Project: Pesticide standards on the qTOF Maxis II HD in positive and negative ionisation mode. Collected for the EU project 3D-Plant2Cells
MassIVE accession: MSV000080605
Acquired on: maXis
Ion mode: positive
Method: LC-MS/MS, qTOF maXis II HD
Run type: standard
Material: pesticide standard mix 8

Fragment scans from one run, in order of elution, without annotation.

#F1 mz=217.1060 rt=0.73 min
217.1060 100
125.0587 17
194.9497 14
212.9536 12
155.0606 7
107.0505 5
79.0527 5
128.0034 4
193.9504 4
199.0612 3
192.0118 3
149.0086 3
116.0009 3
102.9719 3
176.9336 3

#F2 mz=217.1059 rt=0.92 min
217.1045 100
125.0597 18
131.0028 12
194.9439 6
97.0289 3
178.9789 3
155.0766 3
149.0248 3
98.9782 2

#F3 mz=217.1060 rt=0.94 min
217.1052 100
125.0601 16
194.9411 12
84.9585 8
131.0058 4
128.0618 3
155.0598 3
97.0278 3
189.0966 3
168.9824 3
92.9802 3

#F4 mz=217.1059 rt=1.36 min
217.1060 100
125.0598 16
194.9452 12
136.9071 6
176.9352 5
112.9925 5
188.9715 4
100.9942 4
97.0563 3
83.0481 3

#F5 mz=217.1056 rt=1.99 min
217.1057 100
125.0609 10
131.0041 5
194.9443 5
134.0011 3
92.0488 3
128.0174 2
92.8980 2
105.0385 2
149.0151 2
102.9706 2
71.9508 2
124.9478 2
138.0312 1
88.9513 1
184.1215 1
147.0236 1
127.9696 1

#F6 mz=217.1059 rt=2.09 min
217.1054 100
125.0596 24
102.9710 4
189.1012 3
128.0071 3
83.0490 3
194.9423 3
168.0279 2
105.0438 2
125.0225 2
117.0530 2
145.0208 2
154.9771 2
195.0312 2
206.9361 2
173.0723 2

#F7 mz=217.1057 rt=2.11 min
217.1065 100
125.0614 11
131.0056 4
192.0633 4
167.0260 4
128.0083 3
212.9447 3
107.0480 3
100.9959 2
97.0311 2
98.9763 2
186.9223 2
129.0147 2
155.0650 2
152.8836 2

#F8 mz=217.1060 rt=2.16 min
217.1042 100
125.0596 23
163.1127 3
149.0152 3
160.9155 3
71.0484 2
84.9579 2
128.0075 2
174.0266 2
129.0147 1
97.0051 1
71.9515 1
172.0864 1
100.0087 1

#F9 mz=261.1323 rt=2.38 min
261.1310 100
131.0023 27
167.0214 12
149.0119 10
186.9896 7
168.9763 6
98.9755 5
171.9573 4
91.0426 3
223.0515 3
105.1156 3
112.9881 3
172.9644 3
221.1872 2
148.0643 2
144.9497 2
151.0215 2
171.9967 2

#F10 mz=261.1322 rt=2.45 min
261.1299 100
149.0105 16
131.0020 12
116.9890 5
167.0284 5
171.9580 5
168.9740 4
186.9852 3
162.0735 3
112.9919 3
202.0603 3
148.0627 3
160.0610 3
205.0399 2
98.9761 2
225.0431 2
185.0313 2
144.9834 2

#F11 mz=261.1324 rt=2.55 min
261.1327 100
167.0224 11
131.0017 11
149.0137 10
168.9768 6
172.9653 5
119.0071 4
223.0491 3
98.9734 3
171.9603 3
127.0150 2
132.0136 2
148.9898 2
133.0817 1
106.0405 1
194.0116 1
190.9640 1
171.0684 1

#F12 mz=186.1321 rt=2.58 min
79.0207 100
95.0090 23
97.0311 19
163.1167 14
99.0611 9
158.0743 8
157.0768 7
118.9426 7
151.0466 6
76.9997 6
83.9625 5
78.9885 5
80.0055 5
156.0848 5
128.0504 5
146.0530 5

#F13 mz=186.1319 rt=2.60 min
79.0204 100
95.0142 25
163.1145 21
77.0045 17
99.0606 15
115.0558 9
97.0307 7
81.0691 7
77.0367 6
71.0343 6
90.9541 6
72.9372 6
75.0266 5
107.9770 5
169.0242 5
153.0198 5
79.0948 4

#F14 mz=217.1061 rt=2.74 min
217.1047 100
125.0608 15
195.0250 4
184.9547 3
189.0898 3
100.9138 2
166.9467 2
183.1302 2
125.0947 2
156.9901 2
185.0285 2
168.9590 1
92.9067 1

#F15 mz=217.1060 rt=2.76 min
217.1057 100
125.0585 10
166.9460 4
149.0176 3
128.0056 3
140.9847 2
207.9821 2
161.1021 2
125.0331 2
77.0056 2
92.0475 2
153.0070 1
211.9810 1
137.1083 1
95.0167 1
168.9881 1
97.9918 1
176.0081 1

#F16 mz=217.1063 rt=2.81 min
217.1047 100
125.0610 16
131.0021 5
83.0467 3
149.0135 2
134.9939 2
77.0056 2
101.0036 2
123.0278 2
76.0014 2
136.0729 2
93.0336 2
97.0256 2
139.9203 2
79.0447 2
115.0206 1

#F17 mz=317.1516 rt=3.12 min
296.1384 100
282.1234 37
240.0740 22
297.1394 18
151.0353 13
283.1245 11
178.1361 10
112.1001 9
144.0894 8
214.0867 8
308.1358 7
241.0914 7
171.0410 5
226.0601 5
255.1120 4
113.1044 4
166.0979 4
228.0702 4

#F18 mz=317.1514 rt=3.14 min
296.1380 100
240.0756 52
282.1230 39
297.1417 27
178.1325 23
308.1402 17
151.0349 16
112.0998 16
171.0399 14
144.0895 13
241.0937 13
210.1617 11
226.0631 8
166.0995 8
247.0954 6
122.0729 6
227.0705 6
283.1220 6

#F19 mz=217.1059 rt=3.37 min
217.1042 100
125.0588 14
149.0145 6
189.0958 4
131.0003 2
129.0147 2
141.0721 2
97.0292 2
124.0427 2
150.0279 2
190.1024 2
148.9410 2
74.9287 2
128.0082 2
152.0262 2

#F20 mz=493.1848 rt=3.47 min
493.1854 100
383.0995 14
363.0909 6
384.1000 2
334.1349 1
395.0975 1
364.1039 1
171.0408 1
383.0249 1
192.0589 1
343.0854 1
237.0657 1

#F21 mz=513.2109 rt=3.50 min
513.2111 100
339.1805 32
495.2016 18
323.1491 17
128.1184 9
126.1026 8
171.0429 7
167.1299 5
112.0868 4
127.1096 4
324.1529 4
193.1435 4
340.1826 3
496.2037 3
212.0705 3
368.0890 3
159.0415 2
151.0347 2

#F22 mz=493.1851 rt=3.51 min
493.1852 100
383.0995 15
363.0929 4
384.1019 3
334.1433 1
395.0956 1
364.0985 1

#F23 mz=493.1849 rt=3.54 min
493.1852 100
383.0994 14
363.0920 3
384.1019 2
395.0992 1
334.1403 1
323.1505 1
151.0346 1

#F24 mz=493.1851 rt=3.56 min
493.1854 100
383.0988 17
363.0926 5
384.1021 2
323.1478 2
395.0995 1
334.1426 1
171.0428 1
364.0956 1
238.0576 1
225.0648 1
213.0669 1
437.1208 1
368.0853 1

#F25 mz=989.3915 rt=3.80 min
495.2013 100
496.2043 23
323.1491 12
368.0885 4
171.0421 4
497.2078 2
324.1524 2
128.1184 2
126.1025 1
238.0596 1
151.0360 1

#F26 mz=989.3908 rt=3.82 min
495.2011 100
496.2045 23
323.1493 13
368.0876 4
171.0419 4
128.1184 3
497.2073 2
324.1508 2
126.1028 1
238.0589 1
151.0358 1

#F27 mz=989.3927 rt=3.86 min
495.2011 100
496.2039 22
323.1482 13
171.0421 5
368.0889 5
128.1189 3
497.2083 2
126.1026 2
324.1532 2
151.0363 2
238.0623 1
159.0426 1
112.0977 1

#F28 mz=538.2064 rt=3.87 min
495.2010 100
538.2073 53
323.1500 22
496.2048 20
171.0420 12
368.0889 10
151.0356 5
128.1188 3
238.0614 3
324.1522 3
159.0408 2
126.1003 2
369.0982 2
178.0459 2
112.0889 2
225.0610 1
495.1017 1
198.0561 1

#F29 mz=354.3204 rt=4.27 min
79.0212 100
313.2912 71
331.3058 52
117.0737 41
95.0160 26
332.3066 23
99.0620 22
97.0470 21
295.2810 19
113.0783 18
147.0845 18
93.0162 17
349.3028 16
129.0745 15
85.0457 15
131.0903 15
115.0564 14
195.0910 14

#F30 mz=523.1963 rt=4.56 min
495.2014 100
523.1968 43
323.1490 27
496.2047 17
171.0422 16
368.0883 12
151.0351 8
128.1183 4
324.1519 4
238.0590 3
126.1026 3
159.0426 3
113.1076 2
112.0872 2
369.0946 2
183.0415 2
178.0470 2
172.0463 2

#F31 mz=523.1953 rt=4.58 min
495.2018 100
523.1981 43
323.1494 33
171.0410 30
496.2036 22
368.0892 17
151.0357 16
128.1183 8
159.0433 5
126.1030 5
238.0584 5
112.0896 5
369.0933 4
324.1497 3
225.0641 3
178.0464 3
183.0405 3
97.0765 2

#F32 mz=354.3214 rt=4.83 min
79.0205 100
331.3058 64
117.0728 49
75.0250 34
95.0171 31
313.2923 26
77.0042 24
93.0363 20
99.0631 19
113.0770 16
103.0578 14
295.2791 14
97.0344 13
135.0849 12
111.0608 12
111.0501 11
77.0406 11
354.3208 11

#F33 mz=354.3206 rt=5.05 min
331.3021 100
79.0199 61
117.0716 53
313.2937 52
95.0149 36
131.0896 35
79.0067 32
97.0463 27
99.0638 25
147.0832 25
77.0045 24
75.0257 19
113.0757 18
93.0393 15
145.1051 14
115.0572 13
295.2796 12
223.1848 12

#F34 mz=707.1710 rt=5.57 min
707.1744 100
227.0402 2
301.0572 2
357.0695 2
433.0877 1
300.0617 1
691.6006 1
254.8252 1
361.0232 1
432.1028 1
358.0576 1
431.1058 1
363.0295 1
91.0216 1
306.0188 1
286.9992 1
372.0057 1
223.0653 1

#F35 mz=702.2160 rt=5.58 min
299.0632 100
225.0429 84
285.0128 71
355.0704 70
371.1022 55
223.0639 52
429.0876 41
359.0287 35
91.0562 30
300.0620 27
167.0578 25
356.0718 21
445.1243 21
149.0443 16
226.0415 16
297.0865 16
360.0262 14
73.0464 13

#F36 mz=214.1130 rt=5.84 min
214.1117 100
187.1032 29
124.0863 20
144.0580 12
166.1105 10
186.0824 8
116.0276 7
96.0559 7
74.0059 7
71.0596 4
145.0532 3
131.0383 3
138.0780 3
124.9841 3
129.0495 3
148.9144 2
171.0568 2
133.0689 2

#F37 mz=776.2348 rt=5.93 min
299.0631 100
355.0720 92
285.0116 60
371.1022 60
225.0429 49
359.0311 44
223.0638 42
91.0577 28
445.1229 28
429.0916 27
167.0555 26
300.0623 19
73.0462 19
356.0728 17
372.1049 16
297.0849 15
281.0517 13
226.0414 12

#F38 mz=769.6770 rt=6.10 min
769.6791 100
229.0022 36
197.0121 36
213.0069 35
247.0124 20
198.9907 18
214.9878 16
194.9966 15
179.0013 12
232.9956 10
196.9769 9
180.9811 8
231.0127 8
210.9917 7
216.9994 7
214.0062 6
435.2803 6
230.0007 5

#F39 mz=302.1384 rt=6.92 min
302.1381 100
187.9845 36
80.9476 17
91.0546 16
147.1163 16
105.0692 15
242.1212 14
205.9962 14
188.9682 12
119.0848 12
132.0860 9
117.0682 7
171.0932 7
107.9733 7
201.1189 6
151.0023 5
160.9729 5
167.0723 5

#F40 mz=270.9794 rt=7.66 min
135.0029 100
170.0493 49
198.0816 45
148.0874 31
125.0806 27
240.1283 27
230.1016 21
230.1426 14
136.0087 12
116.0313 12
189.1091 11
101.0691 9
124.0864 9
163.0922 8
83.0593 8
103.0336 7
133.0658 7
158.0503 6

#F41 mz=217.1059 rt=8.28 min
217.1053 100
167.0247 12
125.0605 7
194.9462 7
212.9533 6
120.0450 4
193.9518 4
100.9692 4
150.9778 4
132.9598 3
176.9389 3
82.0739 3
200.1560 3
98.9511 3
70.9558 3
174.9774 3
156.9758 2
